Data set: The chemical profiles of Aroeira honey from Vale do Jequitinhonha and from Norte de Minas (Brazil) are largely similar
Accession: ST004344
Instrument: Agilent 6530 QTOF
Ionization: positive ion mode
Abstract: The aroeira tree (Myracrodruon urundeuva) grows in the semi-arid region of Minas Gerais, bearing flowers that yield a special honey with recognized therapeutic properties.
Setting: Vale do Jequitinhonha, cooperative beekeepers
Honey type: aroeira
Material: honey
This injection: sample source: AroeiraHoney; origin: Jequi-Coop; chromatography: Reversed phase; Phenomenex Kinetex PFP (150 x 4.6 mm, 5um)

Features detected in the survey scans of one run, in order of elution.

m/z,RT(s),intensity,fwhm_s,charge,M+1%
279.159,527,1.1e3,21,-,-
266.130,528,4.5e3,6,-,-
355.071,528,1.3e3,3,-,-
267.064,528,1.2e3,12,-,-
309.067,528,1.1e3,4,-,-
107.073,528,4.3e3,44,-,-
283.063,528,4.0e3,5,-,-
391.282,528,1.5e3,13,-,-
552.972,528,1.4e3,4,-,-
315.157,528,1.2e3,7,-,-
283.110,528,1.1e3,4,-,-
554.966,529,1.7e3,4,1,44
161.058,529,1.2e3,16,-,-
123.116,529,3.1e3,5,-,-
151.111,529,2.8e3,5,-,-
359.125,529,1.1e3,9,-,-
279.068,530,3.6e3,4,-,-
341.068,530,3.6e3,4,-,-
295.038,530,2.0e3,4,-,-
273.117,530,2.0e3,6,-,-
225.111,530,1.7e3,6,-,-
211.148,530,1.6e3,5,-,-
187.134,530,1.4e3,5,-,-
284.070,530,1.4e3,6,-,-
139.111,530,1.1e3,4,-,-
483.202,530,4.9e3,3,1,25
169.122,530,3.2e3,4,-,-
109.100,530,3.0e3,7,-,-
204.073,530,2.4e3,2,-,-
629.284,530,2.4e3,2,-,-
224.116,530,1.9e3,3,-,-
305.071,530,1.9e3,5,-,-
447.229,530,1.3e3,2,-,-
157.121,530,1.1e3,4,-,-
209.114,531,3.8e3,6,-,-
483.107,531,1.3e3,3,-,-
164.929,531,1.2e3,4,-,-
407.139,531,2.2e3,4,-,-
147.983,531,1.7e3,6,-,-
225.031,531,1.5e3,7,-,-
401.080,531,1.4e3,2,-,-
219.112,531,1.3e3,4,-,-
150.114,531,1.1e3,4,-,-
441.299,531,1.1e3,9,-,-
234.031,532,2.2e3,7,-,-
225.035,532,2.1e3,7,-,-
307.148,532,1.7e3,7,-,-
629.189,532,1.5e3,2,-,-
345.042,532,1.4e3,12,-,-
193.012,532,1.4e3,5,-,-
240.978,532,1.3e3,4,-,-
222.148,532,1.2e3,8,-,-
399.127,532,1.2e3,8,-,-
143.048,532,1.2e3,6,-,-
135.080,532,1.2e3,15,-,-
403.071,532,3.9e3,4,-,-
205.029,532,3.2e3,2,-,-
253.030,532,2.6e3,5,-,-
238.978,532,2.3e3,8,-,-
449.077,532,2.2e3,4,-,-
538.139,532,2.2e3,3,-,-
629.093,532,2.0e3,3,-,-
501.046,532,2.0e3,4,-,-
207.031,532,1.9e3,16,-,-
119.049,532,1.6e3,4,-,-
149.059,532,1.4e3,8,-,-
356.080,532,1.3e3,3,-,-
192.992,532,1.3e3,6,-,-
108.055,532,1.3e3,5,-,-
107.049,532,1.2e3,14,-,-
351.092,532,1.2e3,6,-,-
176.041,532,1.2e3,4,-,-
567.117,533,4.9e3,4,1,28
135.044,533,4.6e3,6,-,-
236.985,533,3.7e3,5,-,-
607.110,533,3.2e3,4,1,39
369.083,533,3.1e3,4,-,-
425.053,533,3.0e3,5,-,-
401.033,533,2.9e3,4,-,-
264.980,533,2.8e3,6,-,-
156.032,533,2.4e3,5,-,-
315.156,533,1.8e3,5,-,-
583.134,533,1.8e3,4,-,-
623.076,533,1.7e3,3,-,-
463.167,533,1.5e3,6,-,-
102.506,533,1.3e3,5,-,-
569.150,533,1.2e3,4,1,56
589.197,533,1.1e3,3,-,-
681.221,533,1.1e3,4,-,-
159.041,533,4.2e3,5,-,-
118.980,533,3.5e3,7,-,-
208.989,533,3.4e3,7,-,-
254.950,533,2.7e3,7,-,-
243.114,533,2.4e3,5,-,-
287.110,533,2.3e3,5,-,-
431.066,533,2.2e3,4,-,-
321.096,533,1.8e3,4,-,-
235.027,533,1.7e3,8,-,-
273.112,533,1.6e3,4,-,-
297.237,533,1.6e3,5,-,-
136.050,533,1.3e3,7,-,-
241.098,533,1.3e3,5,-,-
285.002,533,1.3e3,4,-,-
545.011,533,1.1e3,3,-,-
303.011,533,1.1e3,4,-,-
535.236,534,3.9e3,4,1,28
329.171,534,2.3e3,11,-,-
297.241,534,1.7e3,13,-,-
393.297,534,1.6e3,11,-,-
329.110,534,1.2e3,5,-,-
483.031,534,1.2e3,3,-,-
176.987,534,1.1e3,4,-,-
148.990,534,1.1e3,5,-,-
143.073,534,2.4e3,5,-,-
365.106,534,2.3e3,5,-,-
305.152,534,2.3e3,4,-,-
170.071,534,2.0e3,4,-,-
195.091,534,1.9e3,4,-,-
313.172,534,1.1e3,6,-,-
259.115,534,1.1e3,6,-,-
285.124,535,4.2e3,4,-,-
239.118,535,1.7e3,3,-,-
175.122,535,1.5e3,4,-,-
347.084,535,1.4e3,47,-,-
464.155,535,1.2e3,4,-,-
429.169,535,1.2e3,6,-,-
513.159,535,2.1e3,4,-,-
245.077,535,1.2e3,8,-,-
240.975,535,1.1e3,4,-,-
130.065,536,4.2e3,4,-,-
267.121,536,3.4e3,4,-,-
455.155,536,3.0e3,5,-,-
115.054,536,1.3e3,5,-,-
103.054,536,1.2e3,5,-,-
299.103,536,3.0e3,4,-,-
355.070,537,2.5e3,3,-,-
327.201,537,2.5e3,5,-,-
151.075,537,2.1e3,5,-,-
133.065,538,2.4e3,4,-,-
108.056,538,1.2e3,4,-,-
365.154,538,1.3e3,4,-,-
128.049,539,4.7e3,5,-,-
104.050,539,3.4e3,6,-,-
129.051,539,1.6e3,5,-,-
105.044,539,1.8e3,4,-,-
123.081,539,1.1e3,3,-,-
384.157,539,1.1e3,15,-,-
239.120,540,3.0e3,3,-,-
255.093,540,2.4e3,5,-,-
265.071,540,1.4e3,5,-,-
351.131,540,1.3e3,5,-,-
243.091,540,2.2e3,4,-,-
597.293,540,2.2e3,3,1,41
271.063,540,2.0e3,3,-,-
409.154,540,1.7e3,5,-,-
351.136,540,1.5e3,6,-,-
168.041,540,1.4e3,4,-,-
221.112,540,1.4e3,3,-,-
341.066,540,1.1e3,5,-,-
477.235,540,1.1e3,3,-,-
325.072,541,5.0e3,4,1,17
257.124,541,4.5e3,5,1,23
209.085,541,4.3e3,4,-,-
289.095,541,3.8e3,5,-,-
513.213,541,3.8e3,3,-,-
263.073,541,3.5e3,4,-,-
467.203,541,3.4e3,3,-,-
190.112,541,2.8e3,3,-,-
321.032,541,2.0e3,4,-,-
247.095,541,1.9e3,5,-,-
143.001,541,1.8e3,5,-,-
387.168,541,1.7e3,4,-,-
111.080,541,1.6e3,6,-,-
243.024,541,1.6e3,4,-,-
323.030,541,1.6e3,3,-,-
435.236,541,4.5e3,3,-,-
195.157,541,2.9e3,5,-,-
239.125,541,2.8e3,3,-,-
127.007,541,2.1e3,5,-,-
279.067,541,1.4e3,6,-,-
218.116,541,1.3e3,13,-,-
469.200,541,1.2e3,3,-,-
445.263,541,1.1e3,3,-,-
249.091,541,1.1e3,4,-,-
303.106,542,2.5e3,5,-,-
133.100,542,1.4e3,6,-,-
281.134,542,1.2e3,4,-,-
158.061,543,1.1e3,12,-,-
333.144,543,4.4e3,5,1,20
245.135,543,2.5e3,13,-,-
108.080,543,2.1e3,5,-,-
134.892,543,1.1e3,12,-,-
363.161,544,2.9e3,4,-,-
285.160,544,2.4e3,5,-,-
263.139,544,2.1e3,5,-,-
118.084,544,1.3e3,5,-,-
347.125,544,2.3e3,10,-,-
351.091,544,1.1e3,6,-,-
299.103,545,4.1e3,5,1,26
275.146,545,2.6e3,5,-,-
238.101,545,1.4e3,4,-,-
234.149,545,1.2e3,14,-,-
265.025,545,1.2e3,7,-,-
195.089,545,1.1e3,4,-,-
136.112,545,1.1e3,5,-,-
276.159,545,2.4e3,5,-,-
284.103,545,1.8e3,3,-,-
315.156,545,1.6e3,6,-,-
238.097,545,1.4e3,4,-,-
381.144,546,4.7e3,10,-,-
149.096,546,1.7e3,4,-,-
285.122,546,2.6e3,5,-,-
372.156,546,2.0e3,4,-,-
299.061,546,1.3e3,5,-,-
359.132,546,1.1e3,9,-,-
463.171,546,1.1e3,5,-,-
167.107,547,2.4e3,5,-,-
347.085,547,1.6e3,10,-,-
132.102,547,1.3e3,9,-,-
361.140,547,1.2e3,6,-,-
267.119,547,3.2e3,5,-,-
256.058,547,2.0e3,3,-,-
310.127,547,1.6e3,4,-,-
188.070,547,1.4e3,6,-,-
371.167,547,1.2e3,5,-,-
249.111,547,1.2e3,3,-,-
344.134,548,1.2e3,3,-,-
455.153,548,3.3e3,3,1,30
357.210,548,2.1e3,5,-,-
313.120,548,1.7e3,7,-,-
233.133,548,1.5e3,5,-,-
215.125,548,1.4e3,9,-,-
345.145,548,1.2e3,7,-,-
379.194,548,1.2e3,3,-,-
201.123,548,1.1e3,7,-,-
309.124,549,2.5e3,5,-,-
261.130,549,1.8e3,5,-,-
377.143,549,1.5e3,7,-,-
107.050,549,1.2e3,6,-,-
223.096,550,1.8e3,8,-,-
329.173,550,1.7e3,4,-,-
365.127,550,1.5e3,3,-,-
195.077,550,2.9e3,5,-,-
379.148,550,2.3e3,6,-,-
449.195,550,2.1e3,7,-,-
597.295,550,2.1e3,5,-,-
389.156,550,2.0e3,4,-,-
105.039,550,1.5e3,5,-,-
551.254,550,1.4e3,5,-,-
169.123,550,1.3e3,5,-,-
425.126,550,1.3e3,3,-,-
231.084,550,1.2e3,7,-,-
186.072,550,1.1e3,5,-,-
207.114,551,3.9e3,3,-,-
253.052,551,3.7e3,5,-,-
121.029,551,3.2e3,24,-,-
216.120,551,2.1e3,4,-,-
290.093,551,2.1e3,4,-,-
305.056,551,1.7e3,5,-,-
477.235,551,1.5e3,3,-,-
245.097,551,1.5e3,4,-,-
171.137,551,1.4e3,4,-,-
269.076,551,1.4e3,3,-,-
247.095,551,5.0e3,6,-,-
143.002,551,4.6e3,5,-,-
258.124,551,4.4e3,4,-,-
243.023,551,3.7e3,6,-,-
387.169,551,3.6e3,6,-,-
123.116,551,2.3e3,6,-,-
213.107,551,2.2e3,3,-,-
289.127,551,2.0e3,8,-,-
577.095,551,2.0e3,4,-,-
581.264,551,1.8e3,5,1,43
601.062,551,1.8e3,4,-,-
125.026,551,1.7e3,4,-,-
599.071,551,1.7e3,4,-,-
277.097,551,1.6e3,4,-,-
409.152,551,1.2e3,6,-,-
688.986,551,1.1e3,3,-,-
195.105,551,1.1e3,4,-,-
401.249,552,4.8e3,3,-,-
105.070,552,4.1e3,6,-,-
565.109,552,3.8e3,4,1,25
497.236,552,3.5e3,5,1,50
571.145,552,3.4e3,4,1,35
421.254,552,3.1e3,3,-,-
111.012,552,2.8e3,5,-,-
547.132,552,2.4e3,3,-,-
140.066,552,2.3e3,3,-,-
465.235,552,2.2e3,5,-,-
399.260,552,2.1e3,5,-,-
237.080,552,2.1e3,6,-,-
579.090,552,2.0e3,4,-,-
138.069,552,1.9e3,3,-,-
430.203,552,1.9e3,4,-,-
277.093,552,1.8e3,7,-,-
545.132,552,1.7e3,4,-,-
124.991,552,1.6e3,6,-,-
285.055,552,1.6e3,4,-,-
339.090,552,1.6e3,5,-,-
331.063,552,1.5e3,5,-,-
123.012,552,1.5e3,6,-,-
119.017,552,1.5e3,5,-,-
133.101,552,1.5e3,11,-,-
601.069,552,1.4e3,5,-,-
141.022,552,1.4e3,5,-,-
535.183,552,1.4e3,4,-,-
229.130,552,1.4e3,6,-,-
421.207,552,1.4e3,4,-,-
383.238,552,1.3e3,2,-,-
198.109,552,1.3e3,3,-,-
192.106,552,1.2e3,5,-,-
253.128,552,1.1e3,3,-,-
281.140,552,1.1e3,3,-,-
505.133,552,1.1e3,4,-,-
581.083,552,1.1e3,4,-,-
193.108,552,4.6e3,4,-,-
227.096,552,4.6e3,4,-,-
261.036,552,4.5e3,6,1,17
263.130,552,4.1e3,5,-,-
182.122,552,3.5e3,3,-,-
541.110,552,3.3e3,4,1,29
223.064,552,3.2e3,4,-,-
365.227,552,3.1e3,4,-,-
309.095,552,3.0e3,5,-,-
325.026,552,3.0e3,4,-,-
383.031,552,2.7e3,4,-,-
249.093,552,2.6e3,7,-,-
119.086,552,2.4e3,6,-,-
623.112,552,2.3e3,4,-,-
241.106,552,2.2e3,4,-,-
470.191,552,2.1e3,3,-,-
291.083,552,1.9e3,5,-,-
625.112,552,1.9e3,4,-,-
142.948,552,1.8e3,5,-,-
267.065,552,1.6e3,12,-,-
465.186,552,1.6e3,4,-,-
302.193,552,1.6e3,5,-,-
466.181,552,1.4e3,3,-,-
633.141,552,1.3e3,3,-,-
293.076,552,1.2e3,3,-,-
357.145,552,1.2e3,4,-,-
108.996,552,1.2e3,7,-,-
621.070,552,1.1e3,3,-,-
275.144,552,1.1e3,5,-,-
201.121,552,1.1e3,5,-,-
619.073,552,1.1e3,3,-,-
527.228,553,3.1e3,5,-,-
221.102,553,2.8e3,6,-,-
259.121,553,2.8e3,7,-,-
393.124,553,2.3e3,6,-,-
151.042,553,2.0e3,6,-,-
314.128,553,1.6e3,5,-,-
473.185,553,1.3e3,2,-,-
165.057,553,1.2e3,9,-,-
541.225,553,3.2e3,6,1,25
383.299,553,1.8e3,6,-,-
240.114,553,1.7e3,5,-,-
439.233,553,1.6e3,6,-,-
250.093,553,1.1e3,4,-,-
169.076,553,1.1e3,4,-,-
318.110,554,1.7e3,5,-,-
353.113,554,1.2e3,3,-,-
132.103,554,1.1e3,5,-,-
371.171,554,3.3e3,5,-,-
228.102,554,1.5e3,7,-,-
141.002,554,1.2e3,11,-,-
147.056,555,4.3e3,4,-,-
362.198,555,1.6e3,4,-,-
376.125,555,1.1e3,5,-,-
188.070,555,1.2e3,5,-,-
331.127,556,1.3e3,5,-,-
121.101,556,1.1e3,5,-,-
216.980,556,1.1e3,5,-,-
125.096,556,1.1e3,10,-,-
287.102,556,4.7e3,5,-,-
319.173,556,2.9e3,5,-,-
285.124,556,2.0e3,4,-,-
257.099,556,1.8e3,4,-,-
336.107,556,1.7e3,5,-,-
167.107,556,1.4e3,6,-,-
152.902,556,1.2e3,5,-,-
138.963,556,1.1e3,3,-,-
154.976,556,1.1e3,3,-,-
411.163,557,3.4e3,5,-,-
368.206,557,1.6e3,3,-,-
469.130,557,1.1e3,8,-,-
116.932,557,1.1e3,6,-,-
114.067,557,1.1e3,9,-,-
271.087,557,4.4e3,4,1,17
289.163,557,2.6e3,6,-,-
217.105,557,1.9e3,7,-,-
345.144,557,1.6e3,7,-,-
161.060,557,1.6e3,7,-,-
294.132,557,1.4e3,5,-,-
193.141,557,1.3e3,5,-,-
469.135,557,1.1e3,6,-,-
215.081,558,3.4e3,4,-,-
149.059,558,1.8e3,8,-,-
169.076,558,1.8e3,6,-,-
